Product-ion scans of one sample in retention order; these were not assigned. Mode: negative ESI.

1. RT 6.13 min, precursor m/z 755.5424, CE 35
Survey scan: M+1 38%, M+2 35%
strong (>30%): 491.4391 509.4483 720.5687
medium (5-30%): 112.9845 116.0710 158.9747 224.0934 314.8633 341.4208 639.1531

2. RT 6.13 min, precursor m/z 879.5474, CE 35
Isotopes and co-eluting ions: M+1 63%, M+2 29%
strong (>30%): 100.9328 158.9743
medium (5-30%): 100.9360 115.9198 165.1199 194.7656 226.2485 229.2133 373.0910 498.5215

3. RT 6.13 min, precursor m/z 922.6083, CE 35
strong (>30%): 124.0477 228.9300 237.2476 269.2654 306.3730 385.7875 479.7628 773.3550 876.6054
medium (5-30%): 109.9754

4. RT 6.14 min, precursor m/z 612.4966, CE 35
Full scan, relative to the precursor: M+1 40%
strong (>30%): 164.0708 612.4978
medium (5-30%): 180.1601 183.2255 187.0058 206.0806 480.2963 493.7178 531.7661 550.0863

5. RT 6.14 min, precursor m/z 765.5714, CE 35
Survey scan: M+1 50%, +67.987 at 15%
strong (>30%): 719.5657
medium (5-30%): 168.1129 490.4352 508.4453 538.4558 629.5191
weak (<5%): 116.0709 397.2428 407.3608 719.3707

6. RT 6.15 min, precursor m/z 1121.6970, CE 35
strong (>30%): 1085.7214
medium (5-30%): 105.9771 110.9560 111.0765 125.9185 234.9511 368.0202 751.5315

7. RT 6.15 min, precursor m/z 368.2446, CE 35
strong (>30%): 199.0443 224.0762 268.0655 296.0971 324.0914
medium (5-30%): 156.9978 170.8597 183.0496 254.2006 309.1153

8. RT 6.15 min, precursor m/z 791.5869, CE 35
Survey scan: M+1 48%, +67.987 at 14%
strong (>30%): 745.5814
medium (5-30%): 168.1131 397.2434 516.4511 534.4614 564.4714
weak (<5%): 116.0708 186.1234

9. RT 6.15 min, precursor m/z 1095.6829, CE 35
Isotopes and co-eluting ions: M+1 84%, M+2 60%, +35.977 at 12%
strong (>30%): 1015.6810 1059.7061
medium (5-30%): 236.2251 418.2055 550.2618

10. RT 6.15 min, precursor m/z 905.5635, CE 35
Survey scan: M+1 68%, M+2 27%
strong (>30%): 100.9328 115.9198 158.9745
medium (5-30%): 154.0525 159.9744 247.0496 263.9573 279.1933 515.7096 886.0641

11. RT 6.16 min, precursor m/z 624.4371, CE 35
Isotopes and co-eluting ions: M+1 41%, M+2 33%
strong (>30%): 624.4376
medium (5-30%): 105.8530 542.2964 575.5835 578.4672 588.4615

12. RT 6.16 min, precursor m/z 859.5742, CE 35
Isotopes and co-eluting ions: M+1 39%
strong (>30%): 112.9847 320.8690 514.9584 572.5903 633.5603 720.6885 723.5417 795.5577
medium (5-30%): 123.0539 123.0587

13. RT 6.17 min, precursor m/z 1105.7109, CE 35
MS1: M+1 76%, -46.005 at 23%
strong (>30%): 1015.6761 1059.7050
medium (5-30%): 189.8006 190.8711 247.1660 323.9456 422.2237 596.6665 691.3416 891.5894

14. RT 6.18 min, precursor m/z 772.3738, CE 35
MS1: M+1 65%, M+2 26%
strong (>30%): 100.9328 158.9744 462.2837 594.3810 726.4774
medium (5-30%): 115.9199 191.0827 208.2304 578.7870 588.7380

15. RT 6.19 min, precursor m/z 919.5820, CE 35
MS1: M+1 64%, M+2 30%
strong (>30%): 100.9329 115.9199 158.9744 174.1157 610.7610 696.6114 720.8324 741.6048 745.6201
medium (5-30%): 496.4241

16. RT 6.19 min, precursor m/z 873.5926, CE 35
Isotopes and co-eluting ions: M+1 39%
strong (>30%): 112.9849 145.0107 204.0453 208.8580 231.9205 267.9230 375.2003 474.7610 522.0657 672.0659

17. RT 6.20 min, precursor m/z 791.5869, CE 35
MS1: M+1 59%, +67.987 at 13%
strong (>30%): 534.4613 745.5812
medium (5-30%): 168.1128 397.2427 516.4505 564.4721
weak (<5%): 116.0708 284.2313 433.3772 745.4029

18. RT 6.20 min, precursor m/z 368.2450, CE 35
strong (>30%): 224.0757 296.0967 324.0919
medium (5-30%): 91.8709 132.9054 134.9702 151.9305 156.9975 199.0447 271.9546

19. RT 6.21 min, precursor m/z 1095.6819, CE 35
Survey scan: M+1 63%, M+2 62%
strong (>30%): 1015.6801 1059.7057
medium (5-30%): 123.0829 168.7886 430.8315 455.2495 593.1322 598.5104 864.6369

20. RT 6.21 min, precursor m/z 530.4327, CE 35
strong (>30%): 84.0084 258.3168 284.0744
medium (5-30%): 297.0414

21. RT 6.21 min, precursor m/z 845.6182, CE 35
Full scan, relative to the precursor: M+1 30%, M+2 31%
strong (>30%): 760.6002
medium (5-30%): 191.7927 213.1346 219.2424 239.9111 298.9815 439.7523 454.7007 517.4554 535.4669

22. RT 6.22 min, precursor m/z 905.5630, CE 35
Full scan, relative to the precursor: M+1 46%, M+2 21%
strong (>30%): 100.9328 115.9201 158.9745 484.9106
medium (5-30%): 157.0436 236.9929 326.8108 456.7607 523.7722 845.8791

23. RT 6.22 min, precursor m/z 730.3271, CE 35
strong (>30%): 462.2876 552.3376 594.3848 684.4357
medium (5-30%): 100.9335 115.9202 158.9756 375.2401 486.3936 575.4556

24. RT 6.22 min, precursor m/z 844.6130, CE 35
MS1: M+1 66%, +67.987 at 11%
strong (>30%): 516.4520 759.5969
medium (5-30%): 100.9331 116.0710 158.9744 168.1132 449.7375 534.4603 564.4702 819.8907

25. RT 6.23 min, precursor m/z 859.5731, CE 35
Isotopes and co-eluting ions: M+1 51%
strong (>30%): 112.9849 116.1299 136.9641 166.1368 219.8510 238.9666 242.9727 377.6942 382.9747 688.4841

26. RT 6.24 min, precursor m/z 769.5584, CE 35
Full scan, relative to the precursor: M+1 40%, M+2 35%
strong (>30%): 490.4348 508.4460 733.5828 769.5577
medium (5-30%): 254.0703 346.3110 348.9733 538.4655 664.3608 705.4907

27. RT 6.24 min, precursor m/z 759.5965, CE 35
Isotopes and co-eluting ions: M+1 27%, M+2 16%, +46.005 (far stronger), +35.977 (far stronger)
strong (>30%): 516.4481 592.2123 759.5974
medium (5-30%): 109.0819 112.9847 116.0532 398.3355

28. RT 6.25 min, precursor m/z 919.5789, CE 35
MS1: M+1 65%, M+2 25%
strong (>30%): 100.9329 115.9200 158.9745
weak (<5%): 99.9251

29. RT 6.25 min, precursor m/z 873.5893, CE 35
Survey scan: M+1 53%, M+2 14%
strong (>30%): 112.9848
medium (5-30%): 534.4603 759.5981
weak (<5%): 207.8442 358.2133

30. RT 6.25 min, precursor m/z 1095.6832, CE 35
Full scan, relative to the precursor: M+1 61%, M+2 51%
strong (>30%): 597.3873 1015.6788 1059.7075
medium (5-30%): 123.1243 352.1763 359.1136 414.9608 569.5704 935.7571 982.8931

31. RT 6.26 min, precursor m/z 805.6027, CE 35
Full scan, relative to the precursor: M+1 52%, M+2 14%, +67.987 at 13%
strong (>30%): 760.5999
medium (5-30%): 168.1131 516.4508 517.4540 534.4609 535.4644 565.4746
weak (<5%): 116.0708 186.1233 411.2586

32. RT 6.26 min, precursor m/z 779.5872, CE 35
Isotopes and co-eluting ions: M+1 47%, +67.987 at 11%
strong (>30%): 490.4352 508.4456 733.5814
medium (5-30%): 168.1130 411.2581 538.4560
weak (<5%): 116.0707 186.1234 338.3407 407.3612

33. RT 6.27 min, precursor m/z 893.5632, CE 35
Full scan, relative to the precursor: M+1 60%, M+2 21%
strong (>30%): 100.9329 115.9200 158.9744
medium (5-30%): 161.9013 162.0519 186.9848 413.9464 456.7718 629.9877 839.9461

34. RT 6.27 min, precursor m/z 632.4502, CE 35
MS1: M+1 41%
strong (>30%): 542.4550 586.4456
medium (5-30%): 107.0505 253.7444 363.3975 433.6620 465.4076 497.1497 512.3082 632.4482

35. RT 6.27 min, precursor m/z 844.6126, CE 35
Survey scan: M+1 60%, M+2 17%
strong (>30%): 759.5961
medium (5-30%): 411.2587 516.4507 534.4614 564.4718
weak (<5%): 168.1132 186.1232 364.3563

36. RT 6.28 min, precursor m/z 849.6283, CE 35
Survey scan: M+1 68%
strong (>30%): 759.5967
medium (5-30%): 112.9848 206.7883 296.9212 361.0292 516.4504 534.4620
weak (<5%): 96.0309 99.9341 127.9857

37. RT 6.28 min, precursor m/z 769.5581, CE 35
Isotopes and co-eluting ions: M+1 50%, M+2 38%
strong (>30%): 594.3807 726.5499 734.5855
medium (5-30%): 158.9746 462.2836 491.4394 509.4494 546.4893 564.4986 726.4774

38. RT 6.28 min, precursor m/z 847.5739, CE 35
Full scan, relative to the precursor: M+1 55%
strong (>30%): 112.9848 733.5811
medium (5-30%): 150.9738 234.2050 263.9209 352.7230 426.7193 430.9253 547.6482 759.5986

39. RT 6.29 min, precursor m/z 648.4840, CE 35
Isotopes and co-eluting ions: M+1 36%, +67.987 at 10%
strong (>30%): 602.4838
medium (5-30%): 469.4030 481.4036 648.4930
weak (<5%): 112.0509 560.4661

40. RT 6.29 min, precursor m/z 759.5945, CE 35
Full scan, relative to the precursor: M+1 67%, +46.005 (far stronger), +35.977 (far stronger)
strong (>30%): 516.4506 534.4626 759.5977
medium (5-30%): 123.1039 186.1245 335.1510 564.4728 600.1042 627.5218 686.9967

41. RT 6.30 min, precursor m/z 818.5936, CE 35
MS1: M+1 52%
strong (>30%): 733.5812
medium (5-30%): 92.0865 114.8893 116.0710 389.2524 399.2371 490.4352 508.4456 512.5875 618.5087

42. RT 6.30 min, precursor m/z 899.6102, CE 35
strong (>30%): 139.0061
medium (5-30%): 96.9594 191.8218 261.2110 407.3559 408.4182 410.9241 504.0229 573.2445 863.2750

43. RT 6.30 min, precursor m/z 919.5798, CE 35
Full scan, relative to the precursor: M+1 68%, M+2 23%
strong (>30%): 100.9329 115.9199 158.9745
weak (<5%): 99.9250

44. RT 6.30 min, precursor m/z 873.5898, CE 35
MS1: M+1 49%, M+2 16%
strong (>30%): 112.9848
medium (5-30%): 516.4515 534.4617 759.5964
weak (<5%): 139.0062 873.5935

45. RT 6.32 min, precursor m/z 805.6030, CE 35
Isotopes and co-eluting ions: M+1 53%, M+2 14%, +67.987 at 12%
strong (>30%): 760.5999
medium (5-30%): 516.4507 517.4539 534.4611 535.4646 565.4748
weak (<5%): 168.1130 186.1233 411.2587 564.4717

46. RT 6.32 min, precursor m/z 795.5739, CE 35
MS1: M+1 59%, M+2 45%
strong (>30%): 516.4504 534.4609 759.5963 795.5734
medium (5-30%): 168.1129 186.1232 364.3560 411.2584 433.3771 564.4715

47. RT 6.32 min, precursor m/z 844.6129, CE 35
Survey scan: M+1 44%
strong (>30%): 535.4645 760.5995
medium (5-30%): 130.0867 411.2580 516.4507 517.4548 534.4618 565.4746 636.4353 759.5979

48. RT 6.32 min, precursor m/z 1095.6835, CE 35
strong (>30%): 258.7814 388.8437 388.8737 429.0071 435.6792 459.0386 548.8438 670.9891 898.7079 1041.6957

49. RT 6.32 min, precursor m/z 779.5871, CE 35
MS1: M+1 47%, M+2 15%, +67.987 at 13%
strong (>30%): 734.5846
medium (5-30%): 490.4352 491.4381 508.4455 509.4487 539.4590
weak (<5%): 168.1130 538.4560

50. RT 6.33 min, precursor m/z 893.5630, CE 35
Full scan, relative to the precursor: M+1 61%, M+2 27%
strong (>30%): 100.9329 115.9199 158.9745
medium (5-30%): 183.0808 583.4905 604.9655
weak (<5%): 93.0527 108.9831 128.1110 141.0343

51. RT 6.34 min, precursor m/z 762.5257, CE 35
strong (>30%): 115.9201 158.9744 183.9190 403.3752 496.3107 554.5102 636.3870 716.5649 726.5500 762.5282

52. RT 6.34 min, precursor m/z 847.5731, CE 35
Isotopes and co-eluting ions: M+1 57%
strong (>30%): 112.9848
medium (5-30%): 139.0062 205.1422 207.9421 395.2838 443.5453 572.4489 636.0181 650.1274 759.5899

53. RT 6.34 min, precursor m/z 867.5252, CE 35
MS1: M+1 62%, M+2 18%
strong (>30%): 100.9329 115.9199 158.9745
medium (5-30%): 115.9164 129.1342 163.7977 209.8401 301.7391 594.8059 767.0442

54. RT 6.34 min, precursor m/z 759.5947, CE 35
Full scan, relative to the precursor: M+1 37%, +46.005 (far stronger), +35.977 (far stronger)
strong (>30%): 148.9184 516.4485 534.4632 759.5966
medium (5-30%): 132.9117 308.2823 314.8219 325.0985 570.4166 579.5811

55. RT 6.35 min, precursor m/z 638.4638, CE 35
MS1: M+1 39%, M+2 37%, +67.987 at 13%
strong (>30%): 638.4641
medium (5-30%): 95.0903 529.5755 619.4013
weak (<5%): 198.9226 263.9985 377.8130 404.8518 469.7420 604.5211

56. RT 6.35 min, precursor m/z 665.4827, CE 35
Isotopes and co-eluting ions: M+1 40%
strong (>30%): 147.3072 147.3176 173.4075
medium (5-30%): 136.0867 147.2891 147.2981 147.3268 147.3360 209.8904 541.2538

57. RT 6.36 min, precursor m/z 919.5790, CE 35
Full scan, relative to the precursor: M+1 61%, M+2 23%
strong (>30%): 100.9329 115.9199 158.9745
weak (<5%): 99.9250 123.1595 706.6451 741.6067 843.5332

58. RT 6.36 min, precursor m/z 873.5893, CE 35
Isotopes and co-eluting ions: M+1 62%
strong (>30%): 112.9848
medium (5-30%): 123.1046 176.0631 198.0374 202.8195 321.9148 534.4605 560.6470 759.5956
weak (<5%): 99.9867

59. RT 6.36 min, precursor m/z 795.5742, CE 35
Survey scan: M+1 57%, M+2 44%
strong (>30%): 516.4504 534.4610 759.5965 795.5735
medium (5-30%): 130.0860 168.1126 186.1231 411.2583 564.4713
weak (<5%): 364.3557

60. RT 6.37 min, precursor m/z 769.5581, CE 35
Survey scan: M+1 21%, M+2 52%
strong (>30%): 490.4349 508.4453 733.5812 769.5577
medium (5-30%): 130.0863 168.1129 186.1233 338.3401 411.2577 538.4565

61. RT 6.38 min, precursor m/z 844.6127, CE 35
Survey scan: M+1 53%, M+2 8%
strong (>30%): 760.5992
medium (5-30%): 134.1246 207.1365 250.0727 352.8795 516.4520 517.4548 535.4651 565.4769 737.7640

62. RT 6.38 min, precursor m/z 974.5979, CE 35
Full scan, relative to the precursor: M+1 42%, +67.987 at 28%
strong (>30%): 112.9849 152.0078 161.1615 223.2782 286.6883 341.3519 382.9479 748.0944 860.6066 937.0892

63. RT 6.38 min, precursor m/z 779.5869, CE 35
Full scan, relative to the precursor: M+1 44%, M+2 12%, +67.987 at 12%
strong (>30%): 508.4457 733.5817
medium (5-30%): 411.2586 490.4353 538.4560
weak (<5%): 130.0865 168.1131 186.1237 407.3618

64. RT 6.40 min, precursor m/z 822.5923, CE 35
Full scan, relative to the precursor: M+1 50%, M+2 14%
strong (>30%): 112.9848 708.5468 786.6188 822.5900
medium (5-30%): 221.2595 461.9713 529.2965 534.4634 537.1182 759.5900

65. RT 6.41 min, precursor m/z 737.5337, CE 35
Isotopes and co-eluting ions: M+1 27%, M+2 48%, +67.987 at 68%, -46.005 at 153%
strong (>30%): 687.5411
medium (5-30%): 168.0419 397.0883 477.7331 569.7734 577.3574
weak (<5%): 191.2118 261.7311 520.0446

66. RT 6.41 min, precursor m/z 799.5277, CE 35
strong (>30%): 96.9594 225.1813 368.2258 372.1679 450.7967 525.0786 692.5594 734.9623 761.6048 781.7828

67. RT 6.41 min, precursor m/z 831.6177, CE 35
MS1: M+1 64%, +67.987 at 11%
strong (>30%): 542.4664 785.6127
medium (5-30%): 112.9849 168.1131 411.2594 528.4528 546.4598 560.4769 590.4868 687.5415

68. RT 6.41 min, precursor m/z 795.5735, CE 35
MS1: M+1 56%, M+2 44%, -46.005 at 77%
strong (>30%): 516.4506 534.4612 759.5963 795.5732
medium (5-30%): 130.0862 168.1130 186.1231 364.3560 411.2586 564.4716

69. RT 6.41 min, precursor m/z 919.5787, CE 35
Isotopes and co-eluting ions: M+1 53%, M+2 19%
strong (>30%): 100.9329 115.9199 158.9743
medium (5-30%): 157.9293 233.7454 381.8672 692.8457 699.0319 741.6008 831.7862

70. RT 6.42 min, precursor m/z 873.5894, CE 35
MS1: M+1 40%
strong (>30%): 112.9848
medium (5-30%): 102.9561 161.0571 274.0659 287.0418 325.0952 435.0300 617.0598 687.5429 702.7275

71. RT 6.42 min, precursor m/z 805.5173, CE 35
strong (>30%): 516.4505 759.5966
medium (5-30%): 168.1129 534.4609 564.4713 627.5173
weak (<5%): 130.0862 186.1234 411.2585 433.3763

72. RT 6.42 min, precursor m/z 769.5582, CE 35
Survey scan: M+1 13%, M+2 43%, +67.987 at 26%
strong (>30%): 508.4465 705.4960 733.5830 769.5596
medium (5-30%): 263.8313 307.7306 490.4357 538.4543 699.3294 703.8293

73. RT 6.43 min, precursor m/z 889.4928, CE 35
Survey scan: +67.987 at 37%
strong (>30%): 762.4348 821.5071
medium (5-30%): 161.9878 173.0185 186.9284 243.1579 373.9351 513.9033 565.9871 636.6274

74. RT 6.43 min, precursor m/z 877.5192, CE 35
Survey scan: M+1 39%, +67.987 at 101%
strong (>30%): 146.9601 174.9549 699.5576 741.6041
medium (5-30%): 180.0048 308.1358 379.3839 566.2544 831.6534 834.7628

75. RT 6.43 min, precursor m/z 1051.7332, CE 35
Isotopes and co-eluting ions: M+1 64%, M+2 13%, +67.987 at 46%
strong (>30%): 495.2422 917.6769 961.7020
medium (5-30%): 263.7313 284.7727 313.1119 356.1550 451.2282 717.4377 1005.7272

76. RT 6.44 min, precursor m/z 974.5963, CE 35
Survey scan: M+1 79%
strong (>30%): 158.9024 225.8904 252.8931 280.7760 310.2582 419.4536 483.8499 741.3450 796.5562 833.3253

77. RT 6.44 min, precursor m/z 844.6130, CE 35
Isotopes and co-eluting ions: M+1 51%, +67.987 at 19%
strong (>30%): 760.5995
medium (5-30%): 178.9686 205.0250 459.7442 505.5024 517.4514 529.4302 799.8134

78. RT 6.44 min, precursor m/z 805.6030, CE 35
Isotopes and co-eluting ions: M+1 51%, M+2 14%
strong (>30%): 760.6002
medium (5-30%): 516.4509 517.4534 534.4612 535.4640 565.4745 628.5204
weak (<5%): 168.1131 186.1232 564.4723

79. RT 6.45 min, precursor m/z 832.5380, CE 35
strong (>30%): 543.4705 786.6160
medium (5-30%): 134.9375 251.0613 417.9683 560.4754 561.4786 688.5461 731.2664 786.4454

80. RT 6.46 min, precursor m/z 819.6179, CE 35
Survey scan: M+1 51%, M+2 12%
strong (>30%): 516.4507 534.4613 773.6125
medium (5-30%): 130.0862 168.1128 425.2743 564.4717
weak (<5%): 186.1232 364.3560 433.3772

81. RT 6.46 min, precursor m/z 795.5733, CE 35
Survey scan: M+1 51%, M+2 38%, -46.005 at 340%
strong (>30%): 516.4510 534.4616 759.5966 795.5736
medium (5-30%): 130.0861 168.1129 564.4720
weak (<5%): 186.1234 278.2114 433.3778

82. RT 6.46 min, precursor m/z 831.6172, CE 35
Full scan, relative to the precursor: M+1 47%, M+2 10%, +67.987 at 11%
strong (>30%): 785.6127
medium (5-30%): 411.2583 528.4504 542.4665 560.4766 590.4863 687.5430
weak (<5%): 514.7769 528.8683 577.9603

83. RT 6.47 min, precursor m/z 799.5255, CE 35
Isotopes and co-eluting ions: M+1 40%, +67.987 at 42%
strong (>30%): 96.9594 96.9690 799.5316
medium (5-30%): 95.1054 113.8810 125.9193 197.8819 252.9186 555.2447 680.6835

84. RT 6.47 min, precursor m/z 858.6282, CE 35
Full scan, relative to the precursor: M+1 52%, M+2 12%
strong (>30%): 516.4508 534.4614 773.6121
medium (5-30%): 130.0864 168.1129 186.1236 564.4711
weak (<5%): 364.3565 425.2736 794.5518

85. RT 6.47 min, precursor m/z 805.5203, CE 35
strong (>30%): 534.4613 759.5972
medium (5-30%): 168.1133 411.2589 516.4509 564.4719 627.5172
weak (<5%): 130.0866 186.1237 364.3568

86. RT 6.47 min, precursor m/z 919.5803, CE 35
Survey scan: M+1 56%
strong (>30%): 100.9327 115.9200 158.9743 214.1417 267.0586 300.9301 329.7187 405.2092 648.3701 741.6091

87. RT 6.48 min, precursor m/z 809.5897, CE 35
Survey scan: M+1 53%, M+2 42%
strong (>30%): 516.4506 534.4612 773.6126 809.5892
medium (5-30%): 130.0861 168.1127 186.1231 425.2738 564.4717
weak (<5%): 364.3560

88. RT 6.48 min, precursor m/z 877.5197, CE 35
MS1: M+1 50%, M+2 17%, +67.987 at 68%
strong (>30%): 146.9601 174.9549
medium (5-30%): 209.0265 281.0567 298.9631 299.8417 399.7180 664.1729 699.5573 831.6486

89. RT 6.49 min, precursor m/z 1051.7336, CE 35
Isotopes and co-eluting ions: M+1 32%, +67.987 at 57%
strong (>30%): 358.7813 437.1739 464.5266 514.3820 613.7946 615.4224 681.8133 917.6790 961.7067 1005.7286

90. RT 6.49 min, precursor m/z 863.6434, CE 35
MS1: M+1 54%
strong (>30%): 516.4517 773.6125
medium (5-30%): 130.0863 186.1234 534.4606 564.4714
weak (<5%): 133.8895 158.9049 367.2624 423.7953

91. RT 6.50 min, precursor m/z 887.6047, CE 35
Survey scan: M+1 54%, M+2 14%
strong (>30%): 112.9848
medium (5-30%): 773.6130 887.6063
weak (<5%): 361.9625 516.4534 534.4626 614.4912

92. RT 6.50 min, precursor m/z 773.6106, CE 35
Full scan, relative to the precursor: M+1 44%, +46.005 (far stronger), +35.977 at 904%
strong (>30%): 463.2858 516.4514 534.4617 595.3830 713.5568 727.4803 773.6122
medium (5-30%): 462.2858 564.4714 594.3817

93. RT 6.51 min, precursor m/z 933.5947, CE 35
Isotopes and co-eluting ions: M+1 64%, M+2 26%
strong (>30%): 100.9329 115.9199 158.9745
weak (<5%): 99.9251

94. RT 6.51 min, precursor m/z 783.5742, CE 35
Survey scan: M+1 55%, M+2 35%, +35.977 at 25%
strong (>30%): 490.4352 508.4462 747.5966 783.5734
medium (5-30%): 130.0864 168.1131 407.3617 425.2756 538.4558 647.3332

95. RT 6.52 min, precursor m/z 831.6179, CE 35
strong (>30%): 785.6128
medium (5-30%): 214.8744 233.8891 288.9477 344.8856 511.7171 528.4509 542.4669 546.4624 560.4796

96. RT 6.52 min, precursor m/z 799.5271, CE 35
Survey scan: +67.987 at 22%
strong (>30%): 96.9594 147.8260 243.7856 469.6801 751.4523
medium (5-30%): 122.1478

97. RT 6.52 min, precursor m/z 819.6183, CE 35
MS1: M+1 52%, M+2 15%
strong (>30%): 516.4504 534.4609 773.6119
medium (5-30%): 130.0863 168.1129 186.1233 425.2742 564.4714
weak (<5%): 364.3560

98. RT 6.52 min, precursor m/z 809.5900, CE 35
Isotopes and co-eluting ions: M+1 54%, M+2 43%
strong (>30%): 516.4504 534.4609 773.6120 809.5887
medium (5-30%): 130.0862 168.1128 186.1232 425.2739 564.4713
weak (<5%): 433.3769

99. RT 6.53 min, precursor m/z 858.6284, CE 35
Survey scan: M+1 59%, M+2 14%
strong (>30%): 516.4506 534.4614 773.6124
medium (5-30%): 130.0862 168.1130 186.1232 564.4717
weak (<5%): 312.2627 425.2737 433.3781

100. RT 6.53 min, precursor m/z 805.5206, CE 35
strong (>30%): 627.5169 759.5988
medium (5-30%): 168.1130 411.2570 516.4500 534.4610 564.4714
weak (<5%): 130.0863 364.3547

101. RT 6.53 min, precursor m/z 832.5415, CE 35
strong (>30%): 490.4348 508.4462 747.5966 786.6135
medium (5-30%): 351.2661 399.2796 435.9372 538.4547 628.1567 786.4485

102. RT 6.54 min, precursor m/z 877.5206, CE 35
strong (>30%): 146.9605 174.9551 290.0204 336.9597 665.1311 699.5587 741.6030 756.4007 773.6125 831.6494

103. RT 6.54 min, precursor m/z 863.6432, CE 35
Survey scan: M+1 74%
strong (>30%): 773.6125
medium (5-30%): 112.9849 425.2745 516.4517 534.4615 564.4724 766.5828
weak (<5%): 168.1130 659.5016 793.1420

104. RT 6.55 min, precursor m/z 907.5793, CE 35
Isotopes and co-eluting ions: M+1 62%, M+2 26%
strong (>30%): 100.9329 115.9198 158.9743
medium (5-30%): 99.9252 111.0670 121.9085 202.9763 520.6062 523.5913 644.1873

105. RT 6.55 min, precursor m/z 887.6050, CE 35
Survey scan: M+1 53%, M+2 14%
strong (>30%): 112.9848
medium (5-30%): 516.4506 534.4612 773.6129
weak (<5%): 139.0061 887.6086

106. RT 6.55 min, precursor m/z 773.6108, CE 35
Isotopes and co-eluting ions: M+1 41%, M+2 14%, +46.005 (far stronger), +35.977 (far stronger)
strong (>30%): 713.5567
medium (5-30%): 168.0418 462.2837 463.2864 516.4510 534.4619 595.3832 727.4791 773.6121
weak (<5%): 564.4689

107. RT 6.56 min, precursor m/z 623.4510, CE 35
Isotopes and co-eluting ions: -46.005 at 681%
strong (>30%): 94.1287 277.3003 332.6514 381.3094 559.4288

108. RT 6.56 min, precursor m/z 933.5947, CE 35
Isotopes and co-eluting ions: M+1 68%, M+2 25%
strong (>30%): 100.9329 115.9200 158.9746
medium (5-30%): 99.9251

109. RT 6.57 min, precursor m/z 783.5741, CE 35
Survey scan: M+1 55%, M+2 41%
strong (>30%): 490.4349 508.4453 747.5962 783.5725
medium (5-30%): 130.0863 168.1128 186.1232 407.3611 425.2745 538.4561

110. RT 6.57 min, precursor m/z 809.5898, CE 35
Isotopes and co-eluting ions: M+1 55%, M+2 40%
strong (>30%): 516.4509 534.4615 773.6127 809.5892
medium (5-30%): 130.0862 168.1128 186.1233 425.2741 433.3773 564.4717

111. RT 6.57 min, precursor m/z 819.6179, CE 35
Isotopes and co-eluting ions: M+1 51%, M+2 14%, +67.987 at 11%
strong (>30%): 516.4509 773.6124
medium (5-30%): 130.0863 168.1129 364.3561 425.2744 534.4612 564.4714
weak (<5%): 186.1233 312.2633

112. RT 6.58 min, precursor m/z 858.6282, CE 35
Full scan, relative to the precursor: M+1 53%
strong (>30%): 516.4505 534.4609 773.6118
medium (5-30%): 130.0863 168.1128 425.2739 564.4711
weak (<5%): 186.1234 364.3574 794.5512

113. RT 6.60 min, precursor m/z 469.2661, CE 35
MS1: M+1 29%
strong (>30%): 469.2661
medium (5-30%): 286.0551 333.0717 423.1219
weak (<5%): 86.9527 98.9388 112.9849 312.7389 346.6563 448.2295

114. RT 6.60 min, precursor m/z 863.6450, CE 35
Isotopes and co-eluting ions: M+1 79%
strong (>30%): 534.4609 773.6122
medium (5-30%): 152.8287 166.9099 205.0113 205.0222 305.6888 516.4494 564.4738 612.4563

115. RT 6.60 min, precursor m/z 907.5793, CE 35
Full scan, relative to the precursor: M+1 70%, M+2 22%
strong (>30%): 100.9329 115.9200 158.9744
medium (5-30%): 190.0030 229.2744 293.2054 361.9893 515.0909 538.5159 739.0267

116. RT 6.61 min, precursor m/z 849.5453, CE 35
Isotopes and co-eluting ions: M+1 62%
strong (>30%): 849.5458
medium (5-30%): 253.2158 285.8939 289.3029 297.2780 360.3012 429.7921 631.3679 670.2637 734.6192

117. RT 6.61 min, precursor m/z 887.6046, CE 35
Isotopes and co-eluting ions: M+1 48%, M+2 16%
strong (>30%): 112.9848
medium (5-30%): 110.9754 368.1291 368.4203 378.0781 508.1264 516.4509 567.1966 664.4901 773.6141

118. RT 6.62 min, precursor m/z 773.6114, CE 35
strong (>30%): 713.5569
medium (5-30%): 168.0418 463.2875 595.3824 727.4785
weak (<5%): 158.9745 462.2826 516.4479 534.4616 773.6135

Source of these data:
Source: Homo sapiens
Instrument: Obitrap ID-X Tribrid
Material: tibial bone
Method: HILIC, negative ESI, metabolomics
Decomposition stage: Skeletonised
Clinical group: deceased body donor
Time: 834 days post-mortem
Dataset: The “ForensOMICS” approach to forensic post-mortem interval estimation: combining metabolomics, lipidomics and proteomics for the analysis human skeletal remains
